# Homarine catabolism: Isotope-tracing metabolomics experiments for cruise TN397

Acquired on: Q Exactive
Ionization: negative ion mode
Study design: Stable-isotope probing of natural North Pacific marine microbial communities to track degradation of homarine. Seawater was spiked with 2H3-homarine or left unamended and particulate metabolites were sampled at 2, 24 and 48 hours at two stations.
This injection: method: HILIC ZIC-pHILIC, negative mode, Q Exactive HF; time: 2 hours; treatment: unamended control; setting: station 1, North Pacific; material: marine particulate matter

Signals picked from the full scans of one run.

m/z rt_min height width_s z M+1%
210.0783 11.82 6.0e4 7 - -
80.0106 11.82 5.7e4 13 - -
160.0621 11.82 5.3e4 17 - -
315.0815 11.82 4.6e4 6 - -
143.1069 11.84 1.7e5 78 - -
199.1699 11.84 4.5e4 14 - -
128.0343 11.85 5.5e5 17 1 9
320.0113 11.85 1.8e5 15 - -
132.9933 11.85 6.8e4 10 - -
71.0127 11.87 6.1e4 11 - -
61.1154 11.88 2.7e5 7 - -
157.0114 11.88 4.9e4 9 - -
124.0237 11.88 4.2e4 20 - -
122.0349 11.91 2.7e5 6 - -
131.0354 11.91 2.7e5 18 - -
150.0664 11.91 2.4e5 42 - -
186.0253 11.91 1.1e5 20 - -
194.9965 11.91 1.0e5 16 - -
110.0236 11.91 7.1e4 22 - -
200.0937 11.91 6.0e4 16 - -
174.0666 11.91 4.8e4 9 - -
112.0142 11.91 4.7e4 63 - -
233.9241 11.93 4.4e4 14 - -
317.0550 11.94 5.7e5 14 - -
82.0399 11.96 4.5e5 14 - -
211.9124 11.96 7.7e4 8 - -
94.9307 11.96 7.6e4 17 - -
104.0243 11.96 5.6e4 6 - -
248.7667 11.96 4.6e4 4 - -
188.0574 11.96 4.6e4 7 - -
99.0439 11.96 4.3e4 6 - -
95.0287 11.96 4.2e4 6 - -
116.9275 11.98 2.2e5 167 - -
93.0002 12.01 7.8e4 7 - -
61.0368 12.01 7.6e4 9 - -
193.0727 12.01 6.5e4 6 - -
318.0582 12.02 6.1e4 12 - -
174.9614 12.02 5.0e4 25 - -
80.0107 12.04 5.7e4 12 - -
158.0465 12.04 4.6e4 11 - -
